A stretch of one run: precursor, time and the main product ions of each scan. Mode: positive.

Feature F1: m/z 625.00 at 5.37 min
84.9605 42
91.0547 23
100.1126 19
112.1124 37
133.0873 23
184.0740 19
201.0471 39
210.1281 24
226.1594 84
230.1909 26
238.1589 97
238.2171 19
240.1750 41
255.2435 54
279.0940 41
318.2910 20
321.1673 34
329.1938 19
331.2088 60
337.2487 22
349.1979 24
354.1945 22
359.2304 22
365.1952 20
367.2089 100
368.2133 22
369.2243 25
387.2005 60
423.2341 19
435.2129 29
481.2776 22
517.2768 24
563.3784 42
576.4106 19
587.3022 36
603.2646 26

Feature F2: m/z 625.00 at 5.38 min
84.9599 28
91.0546 18
100.1126 19
112.1124 33
136.0619 16
201.0469 29
210.1287 18
226.1597 89
227.1617 16
230.1919 24
238.1580 69
238.2174 23
240.1750 27
255.2436 82
277.2256 28
279.0944 33
318.2912 21
321.1679 32
331.2099 30
337.2503 29
349.1975 17
354.1945 15
359.2307 24
365.1944 17
367.2093 100
369.2245 21
378.2852 16
387.2004 59
423.2360 17
435.2160 23
481.2755 22
516.1852 18
517.2780 16
520.2457 20
563.3768 21
587.3046 19

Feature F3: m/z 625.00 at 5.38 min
77.0394 18
79.0547 17
81.0699 18
83.0861 19
84.9599 86
86.0976 19
91.0548 26
100.1123 39
112.1128 44
201.0477 21
226.1602 88
227.1651 18
230.1912 26
238.1583 53
238.2180 25
240.1752 21
255.2440 100
277.2258 34
279.0948 27
318.2919 35
321.1692 37
331.2114 19
335.2345 18
337.2497 37
359.2328 35
360.2749 18
363.2227 20
367.2108 97
369.2250 17
378.2865 28
387.2007 66
400.2975 19
435.2155 34
457.1991 17
516.1876 25
520.2476 20

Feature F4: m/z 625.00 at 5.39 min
84.9602 28
91.0547 17
100.1128 20
112.1123 30
136.0625 16
201.0485 24
226.1596 72
230.1915 27
238.1568 40
238.2178 20
240.1760 15
255.2437 100
256.2467 19
277.2259 35
279.0947 28
318.2908 50
321.1693 29
335.2335 18
337.2493 36
359.2306 37
360.2758 18
363.2261 38
365.1944 19
367.2103 86
368.2128 15
369.2252 22
378.2840 27
387.2008 47
400.2966 24
429.1755 15
435.2167 34
441.2457 17
457.1983 19
481.2763 17
516.1856 36
520.2473 23

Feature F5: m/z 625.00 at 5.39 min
84.9600 33
91.0544 19
100.1122 22
105.0706 17
112.1125 41
136.0630 20
201.0469 33
226.1595 64
230.1914 29
238.1582 37
238.2168 17
255.2437 95
277.2258 35
279.0948 36
318.2911 57
321.1689 33
331.2100 19
335.2331 18
337.2481 33
359.2310 34
363.2259 76
365.1938 28
367.2098 100
368.2132 18
369.2220 30
378.2849 24
387.1997 39
400.2967 25
423.2377 18
435.2141 31
441.2476 27
457.1966 19
481.2767 23
516.1851 64
520.2473 26
528.2810 16

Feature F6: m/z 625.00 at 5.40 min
84.9601 35
91.0549 21
105.0703 15
112.1121 48
201.0474 35
226.1593 38
230.1912 29
238.1575 25
242.1909 14
247.2176 16
255.2437 44
277.2261 16
279.0941 34
318.2919 27
321.1697 21
349.1988 19
359.2311 15
363.2252 64
364.2290 15
365.1941 21
367.2092 100
368.2139 18
369.2238 28
387.1982 19
400.2969 16
413.1777 19
423.2360 16
425.2521 20
435.2203 17
441.2472 20
451.2792 25
481.2784 18
494.2673 15
498.2642 17
516.1841 38
528.2775 21

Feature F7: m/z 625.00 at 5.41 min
84.9602 26
91.0546 15
112.1125 42
114.0921 12
133.0874 16
136.0626 11
152.0592 11
165.1376 14
201.0471 24
222.1266 12
226.1605 26
230.1906 24
238.1593 20
247.2173 32
255.2439 15
262.1619 14
279.0943 25
321.1678 16
349.1993 15
363.2271 34
365.1937 22
367.2092 100
368.2136 21
369.2242 26
387.1982 14
413.1788 20
423.2368 12
425.2508 14
441.2445 11
451.2780 23
481.2771 13
494.2705 33
494.7696 14
516.1847 15
528.2802 17
587.3068 11

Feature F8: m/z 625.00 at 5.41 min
83.0603 18
84.9595 22
91.0546 13
112.1123 41
114.0927 10
133.0871 15
136.0622 10
165.1383 22
201.0477 18
222.1278 9
226.1598 26
230.1908 22
238.1598 21
242.1906 9
247.2169 50
248.2213 9
262.1621 27
279.0931 19
321.1680 12
349.1980 13
363.2228 13
365.1931 20
367.2090 100
368.2117 19
369.2228 19
387.1982 12
403.2287 10
413.1787 19
423.2376 9
425.2516 12
451.2776 18
494.2697 61
494.7714 28
495.2710 11
528.2784 12
587.3032 12

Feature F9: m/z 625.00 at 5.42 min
83.0605 22
84.9607 22
89.0599 10
91.0555 11
112.1126 37
133.0864 21
136.0616 10
165.1388 30
201.0470 18
226.1595 29
228.1733 10
230.1906 20
238.1593 25
240.1765 10
242.1908 10
247.2182 66
248.2205 10
262.1635 32
279.0944 20
321.1677 10
349.1985 10
365.1942 20
367.2093 83
368.2128 16
369.2247 16
413.1799 14
423.2364 10
425.2498 11
451.2798 9
494.2702 100
494.7723 48
495.2715 16
502.2563 10
513.2651 12
587.3028 10
613.3279 11

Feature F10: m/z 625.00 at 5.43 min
83.0607 16
84.9600 12
89.0602 6
91.0550 6
112.1127 22
133.0874 15
136.0631 6
165.1389 21
177.1131 7
201.0480 10
226.1592 19
228.1749 6
230.1911 17
238.1599 21
240.1750 6
242.1913 7
247.2180 47
248.2220 9
262.1627 18
279.0940 10
321.1685 6
349.2001 7
365.1940 11
367.2098 43
368.2145 8
369.2235 10
425.2546 10
439.2322 6
491.2617 8
494.2702 100
494.7722 45
495.2732 16
501.2584 8
502.2549 8
513.2672 8
587.3047 7

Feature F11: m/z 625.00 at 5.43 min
83.0610 25
84.9603 13
89.0602 7
91.0541 7
112.1124 21
133.0870 16
136.0630 8
165.1391 29
177.1120 7
201.0474 11
226.1597 18
228.1742 7
230.1911 18
238.1594 23
240.1755 9
242.1909 7
247.2180 67
248.2210 12
262.1628 14
279.0948 11
321.1697 6
365.1951 12
367.2097 40
368.2117 6
369.2247 9
425.2517 9
433.2404 7
491.2617 8
494.2704 100
494.7722 45
495.2716 15
501.2586 10
502.2567 8
513.2651 10
587.3055 7
613.3304 6

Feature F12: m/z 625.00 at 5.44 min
83.0609 33
84.9599 13
91.0556 9
112.1129 21
133.0882 12
136.0626 7
165.1388 42
176.0717 7
201.0477 12
222.1283 10
223.1359 12
226.1598 17
228.1741 9
230.1907 20
238.1595 28
240.1759 16
242.1918 9
247.2177 100
248.2211 17
262.1635 8
275.1773 7
279.0943 12
349.1969 7
365.1938 13
367.2095 44
368.2134 9
369.2242 9
425.2521 7
433.2404 8
441.2450 6
494.2700 70
494.7722 28
495.2739 12
501.2602 14
502.2576 8
513.2664 12

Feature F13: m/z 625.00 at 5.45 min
83.0610 34
84.9600 12
91.0548 7
112.1131 17
133.0857 6
136.0629 6
165.1391 43
176.0716 7
201.0472 11
205.1341 9
222.1285 14
223.1353 14
226.1595 14
228.1757 9
230.1911 18
238.1595 25
240.1756 27
241.1793 6
242.1912 9
247.2178 100
248.2210 18
275.1766 10
279.0949 12
349.1978 7
365.1943 9
367.2095 53
368.2135 9
369.2228 7
375.2343 6
423.2338 6
433.2426 8
494.2696 31
494.7728 12
495.2702 6
501.2612 12
513.2660 9

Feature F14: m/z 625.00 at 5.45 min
83.0605 35
84.9602 14
91.0549 8
105.0708 7
112.1127 18
136.0639 7
165.1389 45
176.0704 11
201.0467 13
205.1336 11
222.1285 16
223.1357 15
226.1591 17
228.1751 10
230.1910 18
238.1592 32
240.1753 39
241.1788 8
242.1908 10
247.2177 100
248.2208 18
275.1762 12
279.0941 15
292.2280 12
349.1982 8
365.1933 11
367.2095 77
368.2115 14
369.2216 11
375.2354 8
423.2356 7
425.2498 9
439.2293 7
494.2698 16
501.2585 10
513.2678 9

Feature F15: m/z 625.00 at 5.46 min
83.0607 27
84.9603 21
91.0544 13
112.1128 22
136.0627 10
152.0590 10
165.1393 39
176.0714 12
194.1189 10
201.0478 20
205.1341 11
210.1290 10
222.1280 17
223.1351 13
226.1590 22
228.1749 11
230.1908 23
238.1593 38
240.1756 51
242.1900 16
247.2179 88
248.2199 13
254.2108 10
274.2180 11
275.1764 13
279.0946 19
292.2279 21
321.1685 11
349.1990 11
365.1939 15
367.2097 100
368.2141 20
369.2231 15
375.2369 13
425.2510 18
439.2292 10

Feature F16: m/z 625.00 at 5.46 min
83.0608 18
84.9600 26
91.0549 16
105.0706 11
112.1125 26
120.0820 10
152.0583 11
165.1388 23
194.1177 15
201.0474 23
210.1296 15
222.1277 11
226.1592 28
228.1743 18
230.1906 24
238.1584 54
240.1751 53
242.1908 21
247.2175 55
274.2167 12
275.1763 11
279.0940 25
292.2267 20
321.1668 11
349.1978 12
365.1932 15
367.2097 100
368.2134 21
369.2233 20
375.2347 16
376.2089 15
423.2358 12
425.2503 23
441.2448 11
493.2972 11
513.2652 11

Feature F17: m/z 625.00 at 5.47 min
84.9603 34
91.0546 22
105.0708 13
107.0857 14
112.1125 32
136.0623 14
194.1187 16
201.0473 25
210.1278 18
226.1600 41
228.1742 20
230.1910 32
238.1580 67
239.1618 13
240.1752 54
242.1915 24
247.2179 32
252.1625 17
279.0945 28
292.2294 16
346.2964 14
349.1961 15
364.3066 25
365.1940 19
367.2099 100
368.2127 19
369.2247 28
375.2364 28
376.2078 24
425.2525 22
439.2303 15
441.2462 19
493.2981 15
513.2650 15
564.3612 15
577.3961 15

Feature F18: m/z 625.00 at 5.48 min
84.9602 41
91.0543 29
105.0703 17
112.1126 36
133.0876 20
136.0622 18
201.0469 30
210.1284 19
226.1593 51
228.1740 26
230.1907 38
238.1577 79
240.1750 50
242.1903 28
247.2180 18
252.1577 19
279.0938 39
346.2961 22
349.1979 23
364.3064 37
365.1950 22
367.2094 100
368.2127 19
369.2241 35
375.2362 29
376.2058 42
423.2358 17
425.2511 20
439.2301 19
441.2476 40
451.2795 23
493.2953 19
513.2681 22
549.2892 26
564.3633 28
577.3937 19

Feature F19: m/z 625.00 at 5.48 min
84.9601 44
91.0547 28
105.0702 22
107.0852 19
112.1124 41
133.0860 19
136.0638 19
201.0474 39
226.1596 58
228.1732 22
230.1906 45
232.1136 20
238.1581 60
240.1757 46
242.1911 36
279.0945 41
289.2282 19
346.2959 19
349.1957 22
364.3056 28
365.1930 23
367.2091 100
368.2133 20
369.2235 35
375.2352 33
376.2070 49
377.2802 19
425.2497 23
439.2296 26
441.2451 38
451.2779 39
493.2992 21
513.2690 25
549.2892 39
564.3618 33
577.3950 20

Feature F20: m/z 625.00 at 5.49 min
84.9602 48
91.0546 25
105.0708 18
112.1126 43
114.0923 18
133.0871 21
136.0625 23
201.0474 39
226.1600 50
228.1745 21
230.1910 55
238.1575 52
240.1763 37
242.1907 33
252.1716 22
279.0944 37
289.2278 28
305.1847 34
349.1983 29
365.1933 22
367.2097 100
369.2236 32
375.2351 39
376.2078 42
377.2824 24
383.1971 18
425.2528 19
439.2308 29
441.2457 35
451.2776 39
493.2994 21
513.2675 19
516.2822 31
549.2909 32
564.3630 21
597.3389 18

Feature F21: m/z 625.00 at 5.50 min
84.9603 41
91.0545 22
105.0703 16
112.1123 35
133.0864 21
136.0627 19
189.1379 19
201.0477 37
226.1590 49
228.1745 24
230.1909 51
238.1588 39
240.1760 26
242.1909 30
279.0932 36
289.2285 42
305.1826 54
349.1979 25
365.1934 23
367.2090 100
368.2113 19
369.2229 23
375.2346 37
376.2071 21
425.2506 21
439.2290 34
441.2459 27
451.2778 30
481.2763 25
493.2985 20
513.2727 22
516.2825 84
516.7836 31
517.2869 17
535.2896 19
549.2887 18

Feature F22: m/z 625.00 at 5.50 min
84.9601 26
91.0546 17
105.0706 12
112.1125 22
133.0863 16
136.0621 14
189.1380 17
201.0469 25
226.1602 33
228.1733 15
230.1907 32
238.1589 26
240.1751 18
242.1908 26
279.0937 27
289.2279 38
291.2029 15
305.1836 52
349.1976 18
352.2105 14
365.1949 18
367.2096 85
368.2142 18
369.1547 13
369.2223 12
375.2351 20
425.2506 13
439.2307 20
441.2459 18
481.2770 20
493.2980 12
513.2696 14
516.2826 100
516.7846 42
517.2880 21
524.2701 14

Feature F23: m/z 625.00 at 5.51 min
84.9599 15
91.0543 10
112.1122 12
133.0858 11
189.1390 12
201.0477 14
226.1597 18
228.1751 9
230.1909 17
238.1600 14
240.1750 12
242.1915 14
279.0941 13
289.2279 27
291.2039 23
303.1712 9
305.1834 30
349.1974 9
352.2109 20
364.3066 9
365.1936 11
367.2094 52
368.2135 10
369.1520 9
375.2359 10
439.2321 8
440.2283 7
441.2433 8
464.3077 10
481.2778 13
513.2729 11
516.2830 100
516.7839 47
517.2869 17
523.2739 9
524.2685 11

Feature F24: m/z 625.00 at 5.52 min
84.9602 13
89.0600 7
91.0547 9
112.1126 10
133.0864 11
152.1075 12
189.1383 7
201.0468 12
226.1600 14
230.1912 13
238.1598 11
240.1756 11
242.1906 10
279.0939 12
289.2282 18
291.2041 42
292.2065 7
303.1679 8
305.1840 20
349.1971 8
352.2097 26
364.3062 10
365.1943 9
367.2087 31
368.2121 7
375.2351 8
431.2246 7
441.2407 7
464.3094 8
481.2768 9
513.2729 10
516.2828 100
516.7841 45
517.2861 17
523.2734 12
524.2700 11

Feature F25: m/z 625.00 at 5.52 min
84.9603 16
91.0544 9
112.1127 13
121.0296 7
124.1129 9
133.0872 15
138.0915 10
152.1075 26
201.0469 12
226.1592 14
228.1741 7
230.1908 17
238.1607 14
240.1762 13
242.1915 13
279.0945 14
289.2277 11
291.2045 83
292.2077 15
303.1685 9
305.1825 14
352.2103 38
353.2164 9
364.3067 9
365.1934 9
367.2081 26
375.2344 12
376.2053 9
431.2249 15
481.2760 12
513.2703 9
516.2831 100
516.7841 44
517.2856 17
523.2723 16
524.2693 10

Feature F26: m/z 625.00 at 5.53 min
84.9603 15
91.0548 9
100.1130 7
105.0704 7
107.0855 7
112.1128 11
124.1131 10
133.0868 11
138.0921 8
152.1074 30
201.0480 12
226.1597 9
230.1914 14
238.1619 9
240.1748 10
242.1909 12
252.1765 7
279.0944 12
291.2050 100
292.2077 15
296.1292 8
349.1975 6
352.2105 28
365.1944 9
367.2094 15
375.2346 7
376.2066 9
431.2250 24
441.2431 6
481.2771 8
512.2991 7
516.2838 43
516.7844 20
517.2860 7
523.2739 15
524.2708 6

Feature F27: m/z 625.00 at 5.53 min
84.9601 13
91.0547 10
100.1123 7
105.0704 7
107.0858 7
112.1128 12
115.0546 7
124.1123 9
133.0871 9
152.1072 31
201.0473 13
226.1586 9
230.1908 14
238.1606 9
240.1749 10
242.1911 12
252.1757 8
279.0953 17
291.2046 100
292.2085 15
296.1284 8
349.1959 8
352.2105 19
365.1945 9
367.2079 15
375.2347 6
376.2050 9
431.2254 34
475.2511 7
481.2773 7
516.2828 18
516.7848 8
523.2723 11
535.2883 7
564.3615 7
577.3947 6

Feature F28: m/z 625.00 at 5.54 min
84.9601 23
91.0550 14
105.0705 9
107.0861 9
112.1124 21
115.0541 9
124.1125 10
133.0864 11
152.1075 30
201.0467 18
226.1595 13
230.1908 25
238.1595 13
240.1754 11
242.1909 21
252.1755 14
279.0942 20
291.2043 100
292.2076 16
296.1287 11
349.1953 9
351.2139 10
352.2115 13
365.1939 14
367.2084 25
376.2054 10
387.1972 9
431.2250 55
432.2284 11
464.3094 12
475.2516 16
516.2845 11
523.2709 11
535.2856 9
564.3628 21
577.3931 9

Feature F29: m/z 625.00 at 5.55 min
84.9600 46
91.0548 30
105.0702 17
112.1123 37
115.0549 21
136.0622 18
152.1076 30
201.0462 34
226.1593 29
228.1738 22
230.1909 48
238.1596 28
240.1758 26
242.1908 38
252.1751 27
279.0938 43
291.2042 100
292.2067 18
349.1988 19
351.2135 25
352.2125 17
365.1950 26
367.2090 68
389.2112 16
411.2622 20
423.2352 18
431.2239 84
441.2433 17
464.3084 40
475.2519 33
477.2439 18
481.2744 17
515.2819 23
535.2875 23
564.3615 55
577.3928 20

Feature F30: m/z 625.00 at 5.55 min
84.9603 52
91.0548 35
105.0703 21
112.1123 48
115.0553 23
136.0628 22
201.0471 44
226.1600 43
228.1752 35
230.1909 50
238.1596 33
240.1752 26
242.1909 51
252.1764 34
279.0941 44
291.2047 54
349.1990 28
351.2155 40
364.3072 21
365.1943 34
367.2093 100
368.2134 21
389.2166 22
411.2656 21
423.2333 25
431.2253 59
439.2299 22
441.2419 20
464.3097 46
475.2519 26
477.2492 24
481.2637 42
515.2836 41
535.2894 29
564.3632 66
577.3931 22

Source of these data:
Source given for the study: cover crops
Sample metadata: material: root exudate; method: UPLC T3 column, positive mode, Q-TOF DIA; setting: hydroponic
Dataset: CoverCrop RootExudates LCMS/MS DIA
MassIVE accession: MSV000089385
